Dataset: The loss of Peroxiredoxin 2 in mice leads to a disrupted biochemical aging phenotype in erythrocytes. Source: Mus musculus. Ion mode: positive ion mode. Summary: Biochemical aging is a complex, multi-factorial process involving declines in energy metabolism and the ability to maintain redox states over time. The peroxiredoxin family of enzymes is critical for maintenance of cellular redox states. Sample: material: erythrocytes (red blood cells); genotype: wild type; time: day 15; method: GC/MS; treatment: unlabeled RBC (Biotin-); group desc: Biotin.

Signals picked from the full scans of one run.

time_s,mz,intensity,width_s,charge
202,66.0,9.5e5,1,-
202,114.1,5.6e5,1,-
202,131.1,5.2e5,1,-
202,146.1,3.9e5,2,-
203,58.1,9.5e6,1,-
203,101.1,7.3e6,1,-
203,86.1,3.3e6,1,1
203,56.1,9.5e5,2,-
203,85.1,3.4e5,2,-
204,143.1,1.3e6,1,-
204,142.1,7.2e5,1,-
204,57.1,5.9e5,2,-
204,131.2,5.4e5,1,-
204,156.7,3.1e5,1,-
204,73.0,3.0e7,1,-
204,70.1,2.1e7,1,1
204,144.1,1.4e7,1,1
204,159.1,9.1e6,1,1
204,75.0,8.3e6,1,1
204,116.1,5.9e6,1,1
204,102.1,5.2e6,1,1
204,74.1,3.9e6,1,-
204,69.1,3.1e6,1,-
204,158.1,3.1e6,1,-
204,59.1,2.0e6,1,-
204,100.1,1.3e6,1,-
204,68.1,8.5e5,2,-
204,55.1,5.7e5,1,-
204,61.1,5.7e5,1,1
204,157.3,4.4e5,1,-
204,60.1,4.2e5,1,-
204,54.1,3.4e5,2,-
205,115.2,5.5e5,2,-
206,130.1,5.2e6,1,1
206,59.1,5.9e5,1,-
206,129.2,3.8e5,2,-
209,98.9,8.4e5,2,-
209,174.1,2.5e7,1,1
209,86.1,4.0e6,1,1
209,173.1,2.6e6,1,-
209,130.0,2.4e6,1,-
209,189.2,1.2e6,1,-
209,172.1,8.3e5,1,-
209,58.1,7.5e5,1,-
209,114.1,6.3e5,1,-
209,116.1,5.0e5,1,-
209,158.1,3.9e5,1,-
209,132.1,3.2e5,1,-
209,190.2,2.9e5,1,-
210,100.0,2.0e7,1,1
210,73.0,2.0e7,1,1
210,59.1,6.5e6,1,1
210,131.1,1.0e6,1,-
210,117.1,9.7e5,1,-
210,79.5,6.1e5,1,1
210,85.0,5.9e5,1,-
210,115.1,3.2e5,1,-
211,56.1,1.5e7,1,1
211,71.1,6.2e6,1,-
211,113.1,4.8e6,1,-
211,70.1,2.5e6,1,-
211,55.1,7.0e5,1,-
211,54.1,6.6e5,1,-
211,112.3,4.4e5,2,-
212,163.1,1.6e6,1,-
212,164.1,4.0e5,1,-
212,171.1,4.2e6,1,-
212,172.2,1.0e6,1,-
212,170.4,7.6e5,1,-
212,78.1,5.4e5,1,-
212,169.8,5.1e5,1,-
213,144.1,8.3e7,1,1
213,158.1,2.7e7,1,1
213,72.0,7.6e6,1,-
213,100.1,4.9e6,1,-
213,142.9,4.1e6,2,-
213,156.9,2.1e6,1,-
213,156.2,1.2e6,2,-
213,84.1,1.2e6,1,-
213,101.1,9.2e5,1,-
213,141.0,7.2e5,1,-
213,116.1,6.3e5,1,-
213,130.1,5.8e5,2,-
213,87.1,4.8e5,1,-
213,155.1,3.3e5,2,-
213,54.1,3.3e5,1,-
213,140.1,3.0e5,2,-
213,73.0,1.0e8,1,1
213,59.1,1.2e7,1,1
213,102.1,5.5e6,1,1
213,70.1,5.2e6,1,-
213,142.4,3.7e6,2,-
213,58.1,2.4e6,1,-
213,57.1,2.4e6,1,-
213,86.1,2.3e6,1,-
213,98.1,2.3e6,1,-
213,56.1,2.3e6,1,-
213,71.1,1.8e6,2,-
213,114.1,1.7e6,1,-
213,55.1,1.5e6,1,-
213,128.0,9.3e5,1,-
213,64.6,9.1e5,1,-
213,173.2,8.1e5,2,-
213,69.1,7.4e5,2,-
213,141.4,6.0e5,2,-
213,115.1,5.3e5,1,-
213,68.1,4.7e5,1,-
213,85.2,3.8e5,2,-
214,157.3,2.0e6,2,-
215,72.3,5.7e5,1,-
219,72.1,5.5e6,1,-
219,87.1,3.9e6,1,1
219,58.1,3.0e6,1,-
219,86.1,4.7e5,2,-
219,55.1,4.2e5,2,-
219,71.1,4.1e5,1,-
219,70.1,3.0e5,2,-
220,129.3,5.4e5,1,-
220,56.2,3.1e5,2,-
220,73.0,8.6e6,2,1
220,130.1,6.8e6,1,1
220,158.2,1.3e6,1,1
220,59.1,7.6e5,1,1
221,281.1,2.0e6,1,1
221,265.0,3.1e5,1,1
222,132.9,5.0e5,1,1
222,220.3,4.6e5,2,-
223,221.1,1.4e7,1,1
223,263.2,1.5e6,1,1
223,189.1,7.6e5,1,-
223,175.1,6.6e5,1,-
223,191.1,6.2e5,2,-
223,219.8,6.1e5,1,-
223,131.0,4.8e5,2,-
223,262.3,4.8e5,1,-
223,73.0,1.4e7,1,1
223,147.1,1.2e6,2,1
223,133.0,1.2e6,1,1
223,205.2,9.9e5,1,-
223,59.1,4.5e5,2,1
223,206.2,3.6e5,2,-
230,206.7,3.3e5,1,-
232,86.1,1.2e6,1,1
232,183.1,4.3e5,2,1
232,126.0,3.9e5,1,1
232,85.2,3.1e5,1,-
233,72.1,1.5e6,2,-
233,69.0,5.9e5,1,-
233,56.1,5.3e5,2,-
233,57.2,3.9e5,2,-
233,71.1,3.2e5,1,-
233,58.1,4.7e6,1,1
233,115.1,1.1e6,1,1
233,100.1,4.3e5,1,-
233,114.7,2.9e5,2,-
237,75.1,7.2e5,2,-
244,72.0,1.0e6,2,-
245,147.1,1.1e7,1,1
245,77.0,2.2e6,1,1
245,174.1,2.1e6,1,1
245,151.1,2.1e6,1,1
245,262.2,1.7e6,1,-
245,100.0,1.2e6,1,1
245,146.1,9.2e5,2,-
245,266.1,9.1e5,1,-
245,221.2,7.2e5,1,1
245,145.2,6.6e5,2,-
245,150.2,5.3e5,1,-
245,263.2,5.2e5,2,-
245,133.1,4.3e5,1,-
245,168.1,4.0e5,1,1
245,173.4,3.6e5,2,-
245,158.0,3.6e5,1,-
245,264.2,3.4e5,1,-
245,73.0,1.6e7,1,1
245,131.0,9.4e5,1,-
245,59.1,4.2e5,1,1
245,261.4,3.7e5,1,-
245,267.1,3.2e5,1,-
249,207.1,9.6e5,2,-
249,208.1,3.2e5,2,-
253,86.1,9.4e5,1,1
260,174.1,1.8e6,1,1
260,130.1,1.7e6,1,-
260,100.1,3.5e5,1,-
261,72.1,1.6e6,1,-
262,73.0,4.0e7,1,1
262,147.1,2.7e7,1,1
262,117.1,2.0e7,1,1
262,191.1,4.6e6,1,-
262,66.1,2.7e6,1,-
262,190.2,2.6e6,1,-
262,133.1,1.9e6,1,1
262,192.1,1.3e6,1,-
262,59.1,1.3e6,1,-
262,131.0,1.2e6,1,-
262,219.2,1.1e6,1,1
262,145.6,1.1e6,1,-
262,58.1,8.4e5,1,-
262,71.1,6.7e5,1,-
